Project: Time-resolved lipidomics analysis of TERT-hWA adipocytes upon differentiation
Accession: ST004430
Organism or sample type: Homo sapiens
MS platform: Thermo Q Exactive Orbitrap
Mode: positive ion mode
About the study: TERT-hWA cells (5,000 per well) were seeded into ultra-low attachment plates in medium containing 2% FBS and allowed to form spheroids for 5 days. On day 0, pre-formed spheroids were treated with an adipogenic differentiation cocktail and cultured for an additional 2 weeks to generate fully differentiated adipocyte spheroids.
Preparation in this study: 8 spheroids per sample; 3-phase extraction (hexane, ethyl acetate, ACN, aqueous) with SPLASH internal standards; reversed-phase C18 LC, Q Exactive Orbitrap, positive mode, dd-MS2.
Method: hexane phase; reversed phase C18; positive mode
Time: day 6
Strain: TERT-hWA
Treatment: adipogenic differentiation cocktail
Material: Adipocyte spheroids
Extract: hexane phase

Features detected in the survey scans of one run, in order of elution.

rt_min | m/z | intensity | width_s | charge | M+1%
12.81 | 629.5148 | 6.3e4 | 11 | - | -
12.81 | 317.1361 | 4.3e4 | 51 | - | -
12.81 | 329.2303 | 4.1e4 | 27 | - | -
12.81 | 420.2601 | 4.1e4 | 117 | - | -
12.81 | 283.1905 | 4.0e4 | 43 | - | -
12.86 | 414.1835 | 1.6e5 | 506 | - | -
12.86 | 766.6556 | 1.6e5 | 19 | 1 | 44
12.86 | 597.4867 | 1.3e5 | 13 | - | -
12.86 | 588.5325 | 1.2e5 | 16 | - | -
12.86 | 566.5519 | 1.2e5 | 13 | - | -
12.86 | 733.5388 | 7.8e4 | 19 | - | -
12.86 | 590.3976 | 7.4e4 | 128 | - | -
12.86 | 290.1963 | 6.2e4 | 458 | - | -
12.86 | 341.1576 | 6.2e4 | 117 | - | -
12.86 | 385.1841 | 4.9e4 | 125 | - | -
12.90 | 359.2052 | 1.5e5 | 501 | - | -
12.90 | 759.5573 | 1.3e5 | 16 | - | -
12.90 | 313.1622 | 6.9e4 | 128 | - | -
12.90 | 829.6540 | 5.1e4 | 11 | - | -
12.90 | 339.1418 | 5.0e4 | 120 | - | -
12.90 | 325.1627 | 4.8e4 | 131 | - | -
12.95 | 488.5035 | 7.1e4 | 24 | - | -
12.95 | 803.6376 | 6.5e4 | 11 | - | -
12.99 | 579.4184 | 2.2e5 | 19 | - | -
12.99 | 533.4584 | 2.0e5 | 11 | - | -
12.99 | 316.1757 | 3.7e4 | 32 | - | -
13.03 | 775.5299 | 1.8e5 | 19 | 1 | 63
13.03 | 293.1731 | 6.0e4 | 128 | - | -
13.08 | 548.3488 | 2.1e5 | 8 | - | -
13.08 | 332.2068 | 8.5e4 | 131 | - | -
13.08 | 790.6574 | 7.9e4 | 21 | - | -
13.08 | 664.5874 | 7.8e4 | 16 | - | -
13.08 | 557.4458 | 7.5e4 | 67 | - | -
13.08 | 456.2305 | 5.9e4 | 329 | - | -
13.08 | 536.8780 | 5.8e4 | 32 | - | -
13.08 | 336.2020 | 5.3e4 | 133 | - | -
13.08 | 381.3414 | 4.0e4 | 16 | - | -
13.12 | 393.2886 | 1.7e5 | 11 | - | -
13.12 | 604.5641 | 1.6e5 | 16 | - | -
13.12 | 618.5448 | 1.5e5 | 19 | - | -
13.12 | 1078.9746 | 1.5e5 | 11 | 1 | 93
13.12 | 623.5027 | 1.3e5 | 27 | - | -
13.12 | 616.8163 | 1.1e5 | 932 | - | -
13.12 | 619.5505 | 1.0e5 | 16 | - | -
13.12 | 964.7856 | 9.9e4 | 843 | - | -
13.12 | 630.8053 | 8.7e4 | 118 | - | -
13.12 | 417.3777 | 8.7e4 | 268 | - | -
13.12 | 454.2935 | 8.5e4 | 441 | - | -
13.12 | 334.2227 | 7.3e4 | 366 | - | -
13.12 | 368.4254 | 7.3e4 | 209 | - | -
13.12 | 514.8764 | 7.3e4 | 503 | - | -
13.12 | 402.8250 | 7.1e4 | 385 | - | -
13.12 | 388.2547 | 7.0e4 | 378 | - | -
13.12 | 495.8343 | 6.8e4 | 195 | - | -
13.12 | 462.1471 | 6.7e4 | 169 | - | -
13.12 | 400.9033 | 5.9e4 | 203 | - | -
13.12 | 258.2067 | 5.9e4 | 54 | - | -
13.12 | 327.3814 | 5.6e4 | 13 | - | -
13.12 | 420.9682 | 5.4e4 | 21 | - | -
13.12 | 455.3143 | 5.1e4 | 67 | - | -
13.17 | 548.3706 | 1.8e5 | 13 | - | -
13.17 | 776.5605 | 1.8e5 | 11 | - | -
13.17 | 1083.9303 | 1.5e5 | 16 | - | -
13.17 | 576.4881 | 1.4e5 | 19 | - | -
13.17 | 781.5171 | 1.3e5 | 13 | - | -
13.17 | 719.8547 | 8.9e4 | 105 | - | -
13.17 | 604.7903 | 7.4e4 | 193 | - | -
13.17 | 300.2170 | 7.2e4 | 560 | - | -
13.17 | 538.1647 | 6.8e4 | 183 | - | -
13.17 | 702.5370 | 6.8e4 | 163 | - | -
13.17 | 470.8125 | 6.7e4 | 790 | - | -
13.17 | 830.8078 | 6.5e4 | 203 | - | -
13.17 | 536.8035 | 6.4e4 | 731 | - | -
13.17 | 322.2228 | 5.4e4 | 190 | - | -
13.17 | 427.8473 | 4.4e4 | 86 | - | -
13.17 | 384.3477 | 4.3e4 | 35 | - | -
13.21 | 896.7983 | 1.0e5 | 476 | - | -
13.21 | 572.8476 | 9.5e4 | 648 | - | -
13.21 | 1099.9032 | 8.2e4 | 16 | 1 | 86
13.21 | 479.3939 | 7.4e4 | 24 | - | -
13.21 | 283.2259 | 5.5e4 | 134 | - | -
13.21 | 276.1192 | 4.9e4 | 43 | - | -
13.21 | 253.2165 | 4.1e4 | 19 | - | -
13.21 | 335.1745 | 3.9e4 | 19 | - | -
13.25 | 786.2529 | 1.4e5 | 11 | - | -
13.25 | 723.5148 | 6.0e4 | 11 | - | -
13.25 | 310.2230 | 5.9e4 | 420 | - | -
13.25 | 274.1714 | 5.0e4 | 118 | - | -
13.25 | 265.1801 | 4.7e4 | 24 | - | -
13.30 | 943.7368 | 1.4e5 | 35 | 1 | 67
13.30 | 640.8350 | 6.1e4 | 51 | - | -
13.30 | 355.2812 | 5.8e4 | 38 | - | -
13.30 | 468.8907 | 5.4e4 | 321 | - | -
13.30 | 277.1426 | 4.7e4 | 21 | - | -
13.30 | 265.1428 | 4.2e4 | 59 | - | -
13.35 | 599.4645 | 2.6e5 | 14 | - | -
13.35 | 600.4682 | 2.0e5 | 46 | 1 | 23
13.35 | 594.5098 | 1.9e5 | 14 | - | -
13.35 | 627.2381 | 6.4e4 | 64 | - | -
13.35 | 364.2336 | 4.7e4 | 110 | - | -
13.39 | 622.5417 | 9.3e4 | 11 | - | -
13.39 | 304.2122 | 4.4e4 | 155 | - | -
13.39 | 352.2336 | 4.4e4 | 70 | - | -
13.44 | 717.4498 | 1.3e5 | 11 | - | -
13.44 | 739.4323 | 1.2e5 | 14 | - | -
13.44 | 755.4078 | 9.1e4 | 11 | - | -
13.44 | 808.6666 | 7.2e4 | 14 | - | -
13.44 | 350.2176 | 4.1e4 | 19 | - | -
13.48 | 659.5009 | 2.1e5 | 13 | 1 | 46
13.48 | 738.5465 | 1.9e5 | 11 | 1 | 47
13.48 | 743.5017 | 1.7e5 | 11 | 1 | 53
13.48 | 766.5787 | 1.2e5 | 16 | - | -
13.48 | 759.4758 | 9.9e4 | 11 | - | -
13.48 | 666.6051 | 6.8e4 | 13 | - | -
13.48 | 339.2886 | 4.5e4 | 30 | - | -
13.53 | 652.6726 | 1.3e5 | 19 | 1 | 62
13.53 | 596.6096 | 8.4e4 | 16 | - | -
13.53 | 624.6418 | 6.6e4 | 22 | - | -
13.53 | 606.7875 | 3.9e4 | 62 | - | -
13.57 | 667.5278 | 1.6e5 | 13 | - | -
13.57 | 662.5728 | 1.0e5 | 11 | - | -
13.62 | 818.1894 | 2.2e5 | 16 | 1 | 71
13.62 | 633.4862 | 1.8e5 | 16 | - | -
13.62 | 337.2350 | 5.2e4 | 59 | - | -
13.62 | 359.2540 | 4.8e4 | 27 | - | -
13.62 | 407.2816 | 4.0e4 | 51 | - | -
13.66 | 376.0604 | 8.6e4 | 439 | - | -
13.66 | 813.6591 | 7.0e4 | 11 | - | -
13.66 | 783.5336 | 5.4e4 | 13 | - | -
13.66 | 591.5545 | 4.5e4 | 11 | - | -
13.71 | 583.4497 | 9.5e4 | 16 | - | -
13.71 | 469.3299 | 8.6e4 | 436 | - | -
13.71 | 778.5779 | 7.4e4 | 16 | - | -
13.71 | 309.1313 | 4.5e4 | 59 | - | -
13.71 | 366.2641 | 4.1e4 | 56 | - | -
13.71 | 672.7778 | 3.6e4 | 35 | - | -
13.75 | 586.5414 | 1.1e5 | 13 | - | -
13.75 | 272.2224 | 4.9e4 | 64 | - | -
13.75 | 315.1784 | 4.7e4 | 27 | - | -
13.75 | 626.2138 | 4.6e4 | 43 | - | -
13.80 | 680.5834 | 1.3e5 | 27 | 1 | 39
13.80 | 685.5390 | 1.0e5 | 29 | 1 | 49
13.80 | 295.1156 | 5.3e4 | 40 | - | -
13.80 | 276.2173 | 4.6e4 | 56 | - | -
13.80 | 293.1363 | 4.3e4 | 27 | - | -
13.80 | 367.1733 | 4.0e4 | 51 | - | -
13.80 | 536.8786 | 3.9e4 | 24 | - | -
13.84 | 726.2874 | 1.8e5 | 16 | 1 | 68
13.84 | 288.2172 | 5.1e4 | 295 | - | -
13.84 | 455.3141 | 4.8e4 | 48 | - | -
13.84 | 297.1687 | 3.8e4 | 21 | - | -
13.88 | 672.5265 | 3.8e4 | 21 | - | -
13.93 | 575.3167 | 9.4e4 | 11 | - | -
13.93 | 339.1419 | 6.4e4 | 43 | - | -
13.93 | 371.1016 | 5.3e4 | 174 | - | -
13.97 | 668.5964 | 1.3e5 | 13 | - | -
13.97 | 646.6148 | 7.4e4 | 13 | - | -
13.97 | 327.1785 | 4.5e4 | 48 | - | -
13.97 | 359.2544 | 4.4e4 | 27 | - | -
14.02 | 335.1748 | 4.5e4 | 48 | - | -
14.02 | 399.2505 | 4.1e4 | 45 | - | -
14.02 | 448.3510 | 3.8e4 | 19 | - | -
14.02 | 427.2463 | 3.8e4 | 24 | - | -
14.06 | 813.6014 | 1.4e5 | 19 | 1 | 48
14.06 | 839.6745 | 7.9e4 | 21 | - | -
14.06 | 820.7039 | 7.3e4 | 21 | - | -
14.06 | 385.1541 | 5.2e4 | 62 | - | -
14.06 | 258.1704 | 4.7e4 | 24 | - | -
14.06 | 304.2124 | 4.6e4 | 37 | - | -
14.06 | 277.1424 | 3.4e4 | 19 | - | -
14.11 | 538.3816 | 2.5e5 | 13 | 1 | 54
14.11 | 804.5935 | 1.1e5 | 13 | - | -
14.11 | 260.1941 | 4.0e4 | 40 | - | -
14.11 | 397.1839 | 3.6e4 | 19 | - | -
14.15 | 675.4968 | 1.3e5 | 13 | - | -
14.15 | 682.6000 | 1.3e5 | 13 | - | -
14.15 | 787.5852 | 1.1e5 | 24 | - | -
14.15 | 325.1996 | 4.8e4 | 40 | - | -
14.15 | 283.1156 | 4.6e4 | 40 | - | -
14.20 | 318.2279 | 4.8e4 | 159 | - | -
14.20 | 429.3196 | 4.6e4 | 73 | - | -
14.24 | 300.1810 | 4.3e4 | 102 | - | -
14.24 | 283.1904 | 4.3e4 | 91 | - | -
14.24 | 338.2692 | 3.9e4 | 27 | - | -
14.28 | 745.5969 | 1.5e5 | 21 | 1 | 48
14.28 | 271.0331 | 6.4e4 | 220 | - | -
14.33 | 783.5324 | 1.1e5 | 13 | 1 | 61
14.37 | 740.6417 | 1.3e5 | 24 | 1 | 47
14.37 | 268.1547 | 5.9e4 | 303 | - | -
14.37 | 698.7918 | 5.2e4 | 56 | - | -
14.37 | 286.2016 | 5.1e4 | 175 | - | -
14.37 | 488.9558 | 5.1e4 | 35 | - | -
14.37 | 538.2277 | 4.9e4 | 19 | - | -
14.37 | 582.8630 | 4.4e4 | 27 | - | -
14.37 | 541.4510 | 4.4e4 | 59 | - | -
14.42 | 648.4172 | 1.9e5 | 14 | - | -
14.42 | 648.5075 | 1.8e5 | 14 | - | -
14.42 | 772.5571 | 1.5e5 | 14 | - | -
14.42 | 750.5602 | 1.3e5 | 70 | 1 | 52
14.42 | 777.5121 | 1.0e5 | 11 | - | -
14.42 | 465.3777 | 9.7e4 | 51 | - | -
14.42 | 860.7336 | 8.7e4 | 22 | - | -
14.42 | 777.8134 | 7.2e4 | 436 | - | -
14.42 | 399.1786 | 7.0e4 | 228 | - | -
14.42 | 409.2723 | 6.0e4 | 134 | - | -
14.42 | 613.1841 | 6.0e4 | 153 | - | -
14.42 | 389.3463 | 5.4e4 | 78 | - | -
14.42 | 866.6919 | 5.2e4 | 11 | - | -
14.42 | 366.2644 | 5.1e4 | 142 | - | -
14.42 | 278.2694 | 5.0e4 | 244 | - | -
14.42 | 479.3942 | 4.9e4 | 22 | - | -
14.42 | 710.5177 | 4.9e4 | 27 | - | -
14.42 | 1032.7738 | 4.8e4 | 59 | - | -
14.42 | 327.3819 | 4.6e4 | 59 | - | -
14.42 | 635.8804 | 4.5e4 | 126 | - | -
14.42 | 470.2461 | 4.2e4 | 38 | - | -
14.42 | 276.1808 | 3.9e4 | 30 | - | -
14.46 | 640.8352 | 5.7e4 | 22 | - | -
14.46 | 322.2228 | 5.2e4 | 27 | - | -
14.46 | 272.2587 | 5.0e4 | 113 | - | -
14.46 | 306.1915 | 4.9e4 | 369 | - | -
14.46 | 384.3475 | 4.5e4 | 24 | - | -
14.46 | 276.1195 | 4.5e4 | 70 | - | -
14.46 | 299.2583 | 4.2e4 | 32 | - | -
14.46 | 464.2936 | 4.1e4 | 19 | - | -
14.46 | 297.1687 | 4.0e4 | 24 | - | -
14.46 | 702.5374 | 3.7e4 | 24 | - | -
14.51 | 544.4735 | 2.2e5 | 14 | - | -
14.51 | 261.1312 | 5.7e4 | 64 | - | -
14.51 | 787.8423 | 5.2e4 | 132 | - | -
14.51 | 954.7565 | 4.8e4 | 81 | - | -
14.55 | 317.1153 | 2.3e5 | 297 | 1 | 20
14.55 | 495.8346 | 4.4e4 | 24 | - | -
14.60 | 529.4629 | 1.4e5 | 19 | - | -
14.60 | 468.8155 | 6.7e4 | 369 | - | -
14.60 | 674.7759 | 4.5e4 | 59 | - | -
14.60 | 740.7653 | 4.5e4 | 16 | - | -
14.60 | 688.2009 | 4.0e4 | 22 | - | -
14.60 | 283.1755 | 3.9e4 | 24 | - | -
14.65 | 889.5176 | 1.2e5 | 11 | - | -
14.65 | 368.4256 | 4.4e4 | 105 | - | -
14.65 | 489.8772 | 4.2e4 | 22 | - | -
14.69 | 896.6206 | 1.7e5 | 11 | 1 | 65
14.69 | 851.5613 | 1.4e5 | 11 | 1 | 54
14.78 | 792.5934 | 1.4e5 | 13 | - | -
14.78 | 798.6282 | 6.5e4 | 11 | - | -
14.78 | 278.1318 | 4.2e4 | 38 | - | -
14.83 | 352.2337 | 4.5e4 | 75 | - | -
14.91 | 799.6443 | 5.0e4 | 11 | - | -
14.91 | 276.2175 | 4.2e4 | 88 | - | -
14.91 | 359.2545 | 3.5e4 | 16 | - | -
14.96 | 708.6149 | 1.8e5 | 40 | 1 | 50
14.96 | 815.6748 | 5.8e4 | 16 | - | -
14.96 | 541.4514 | 4.5e4 | 64 | - | -
14.96 | 455.3143 | 4.2e4 | 83 | - | -
14.96 | 309.2838 | 4.2e4 | 29 | - | -
14.96 | 286.2745 | 3.9e4 | 32 | - | -
14.96 | 708.8192 | 3.6e4 | 21 | - | -
15.00 | 713.5703 | 1.5e5 | 35 | 1 | 51
15.00 | 839.6747 | 1.4e5 | 40 | 1 | 52
15.00 | 834.7192 | 1.2e5 | 51 | 1 | 53
15.00 | 800.3064 | 9.9e4 | 11 | - | -
15.00 | 729.5441 | 5.0e4 | 13 | - | -
15.05 | 645.5439 | 2.0e5 | 16 | 1 | 41
15.05 | 640.5887 | 1.3e5 | 16 | - | -
15.05 | 694.7195 | 8.1e4 | 16 | - | -
15.05 | 631.5552 | 5.3e4 | 11 | - | -
15.09 | 865.6904 | 9.0e4 | 65 | 1 | 67
15.09 | 323.1470 | 6.4e4 | 228 | - | -
15.09 | 293.1364 | 4.1e4 | 54 | - | -
15.09 | 304.2124 | 3.9e4 | 40 | - | -
15.14 | 269.0746 | 5.3e4 | 220 | - | -
15.18 | 619.5282 | 1.8e5 | 16 | - | -
15.18 | 702.5372 | 4.5e4 | 35 | - | -
15.18 | 257.0999 | 4.1e4 | 73 | - | -
15.18 | 479.3942 | 4.1e4 | 19 | - | -
15.23 | 755.5604 | 9.5e4 | 16 | - | -
15.23 | 402.3583 | 5.6e4 | 150 | - | -
15.23 | 640.8351 | 4.3e4 | 38 | - | -
15.23 | 316.1756 | 4.2e4 | 40 | - | -
15.23 | 273.1391 | 3.8e4 | 27 | - | -
15.27 | 648.6302 | 2.3e5 | 13 | 1 | 54
15.27 | 481.2850 | 9.1e4 | 447 | - | -
15.27 | 950.6666 | 8.8e4 | 11 | - | -
15.27 | 703.5279 | 7.6e4 | 19 | - | -
15.27 | 563.5236 | 5.2e4 | 11 | - | -
15.27 | 495.8347 | 4.3e4 | 24 | - | -
15.27 | 320.2436 | 4.1e4 | 35 | - | -
15.32 | 849.5466 | 1.4e5 | 13 | 1 | 63
15.32 | 367.2272 | 1.3e5 | 13 | - | -
15.32 | 772.6462 | 8.5e4 | 11 | - | -
15.32 | 489.3946 | 7.3e4 | 13 | - | -
15.36 | 476.9055 | 4.2e4 | 62 | - | -
15.36 | 628.1939 | 3.9e4 | 24 | - | -
15.41 | 572.5051 | 2.2e5 | 16 | 1 | 43
15.41 | 593.4343 | 1.4e5 | 11 | - | -
15.41 | 600.5363 | 9.0e4 | 11 | - | -
15.41 | 529.4626 | 7.1e4 | 24 | - | -
15.41 | 272.2225 | 4.8e4 | 67 | - | -
15.41 | 326.2690 | 4.1e4 | 48 | - | -
15.41 | 330.1702 | 3.8e4 | 62 | - | -
15.45 | 760.6464 | 6.0e4 | 21 | - | -
15.45 | 799.6433 | 4.8e4 | 19 | - | -
15.50 | 794.6887 | 4.4e4 | 11 | - | -
15.50 | 311.1846 | 4.4e4 | 113 | - | -
15.50 | 606.7880 | 4.2e4 | 16 | - | -
15.54 | 727.5864 | 1.3e5 | 11 | - | -
15.54 | 1032.7736 | 4.6e4 | 118 | - | -
15.58 | 783.5338 | 1.9e5 | 16 | 1 | 71
15.58 | 722.6312 | 1.4e5 | 13 | 1 | 47
15.58 | 799.5080 | 1.3e5 | 11 | - | -
15.58 | 888.7668 | 9.3e4 | 147 | - | -
15.58 | 806.6099 | 5.4e4 | 11 | - | -
15.58 | 322.2230 | 5.0e4 | 59 | - | -
15.58 | 505.3648 | 3.6e4 | 19 | - | -
15.58 | 312.2530 | 3.5e4 | 13 | - | -
15.63 | 408.9179 | 4.7e4 | 40 | - | -
15.67 | 628.3757 | 6.4e4 | 11 | - | -
15.67 | 702.5377 | 5.1e4 | 16 | - | -
15.67 | 656.5835 | 4.9e4 | 11 | - | -
15.67 | 688.2012 | 4.5e4 | 27 | - | -
15.67 | 397.1841 | 3.8e4 | 19 | - | -
15.72 | 622.6146 | 2.1e5 | 13 | 1 | 54
15.72 | 572.8490 | 5.1e4 | 67 | - | -
15.72 | 309.1677 | 4.7e4 | 156 | - | -
15.72 | 276.1195 | 4.0e4 | 16 | - | -
15.76 | 867.7060 | 1.8e5 | 69 | 1 | 59
15.76 | 862.7507 | 1.6e5 | 62 | 1 | 57
15.76 | 696.6156 | 8.5e4 | 13 | - | -
15.76 | 701.5707 | 5.9e4 | 16 | - | -
15.76 | 299.2586 | 4.2e4 | 24 | - | -
15.76 | 420.2603 | 4.1e4 | 43 | - | -
15.81 | 489.3950 | 1.5e5 | 16 | - | -
15.81 | 490.4015 | 1.1e5 | 16 | - | -
15.81 | 278.1318 | 4.5e4 | 22 | - | -
15.81 | 346.0322 | 3.8e4 | 27 | - | -
15.85 | 258.1705 | 4.6e4 | 27 | - | -
15.90 | 826.6570 | 1.7e5 | 13 | 1 | 53
15.90 | 819.5554 | 1.1e5 | 11 | - | -
15.90 | 399.2504 | 4.3e4 | 94 | - | -
15.90 | 896.7420 | 4.3e4 | 11 | - | -
15.94 | 481.3322 | 1.6e5 | 13 | - | -
15.94 | 789.5805 | 1.3e5 | 11 | - | -
15.94 | 393.2879 | 5.3e4 | 61 | - | -
15.99 | 885.6952 | 8.2e4 | 16 | - | -
15.99 | 626.2126 | 4.9e4 | 126 | - | -
15.99 | 409.2724 | 4.4e4 | 21 | - | -
15.99 | 429.3196 | 4.4e4 | 56 | - | -
15.99 | 257.0999 | 4.0e4 | 21 | - | -
16.03 | 427.2464 | 4.4e4 | 29 | - | -
16.08 | 838.7523 | 1.7e5 | 16 | 1 | 61
16.08 | 806.6098 | 1.1e5 | 11 | - | -
16.08 | 329.2302 | 5.7e4 | 180 | - | -
16.08 | 309.2837 | 5.3e4 | 40 | - | -
16.08 | 383.1690 | 4.3e4 | 32 | - | -
16.12 | 381.3412 | 3.8e4 | 19 | - | -
16.17 | 252.2173 | 5.5e4 | 185 | - | -
16.17 | 309.1679 | 5.1e4 | 13 | - | -
16.17 | 954.7566 | 5.0e4 | 67 | - | -
16.17 | 309.1314 | 5.0e4 | 150 | - | -
16.17 | 889.7703 | 4.9e4 | 11 | - | -
16.21 | 790.6924 | 1.3e5 | 27 | 1 | 62
16.21 | 893.7220 | 7.9e4 | 104 | 1 | 78
16.21 | 538.8008 | 5.2e4 | 163 | - | -
16.26 | 834.6416 | 1.3e5 | 11 | 1 | 71
16.26 | 260.1941 | 5.2e4 | 80 | - | -
16.30 | 843.6493 | 8.8e4 | 11 | - | -
16.30 | 838.6945 | 7.0e4 | 11 | - | -
16.30 | 842.6934 | 5.8e4 | 37 | - | -
16.30 | 253.2164 | 4.3e4 | 40 | - | -
16.34 | 394.3017 | 7.8e4 | 388 | - | -
16.34 | 658.6121 | 7.1e4 | 13 | - | -
16.34 | 283.1157 | 4.9e4 | 136 | - | -
16.34 | 364.2338 | 4.9e4 | 75 | - | -
16.39 | 731.5596 | 1.1e5 | 13 | - | -
16.43 | 788.6772 | 1.9e5 | 27 | 1 | 55
16.43 | 685.5180 | 1.6e5 | 19 | 1 | 40
16.43 | 692.6198 | 1.4e5 | 19 | - | -
16.43 | 884.6204 | 8.6e4 | 11 | - | -
16.43 | 889.5756 | 7.5e4 | 11 | - | -
16.43 | 809.6071 | 6.3e4 | 24 | - | -
16.48 | 793.6332 | 2.2e5 | 27 | 1 | 44
16.48 | 545.4576 | 7.2e4 | 13 | - | -
16.48 | 943.5857 | 6.9e4 | 11 | - | -
16.48 | 409.2726 | 5.8e4 | 40 | - | -
16.52 | 635.8804 | 4.4e4 | 56 | - | -
16.57 | 647.5596 | 1.6e5 | 13 | - | -
16.57 | 757.5754 | 1.6e5 | 19 | 1 | 56
16.57 | 442.3019 | 6.8e4 | 433 | - | -
16.57 | 367.1734 | 5.5e4 | 150 | - | -
16.57 | 375.2143 | 3.9e4 | 19 | - | -
16.57 | 421.8891 | 3.8e4 | 56 | - | -
16.61 | 541.4516 | 4.4e4 | 27 | - | -
16.65 | 819.6490 | 1.1e5 | 45 | - | -
16.65 | 784.6458 | 6.9e4 | 11 | - | -
16.65 | 337.2351 | 6.0e4 | 227 | - | -
16.65 | 309.1678 | 5.1e4 | 43 | - | -
16.65 | 470.8126 | 4.9e4 | 69 | - | -
16.65 | 255.1211 | 4.4e4 | 35 | - | -
16.65 | 383.1688 | 4.2e4 | 16 | - | -
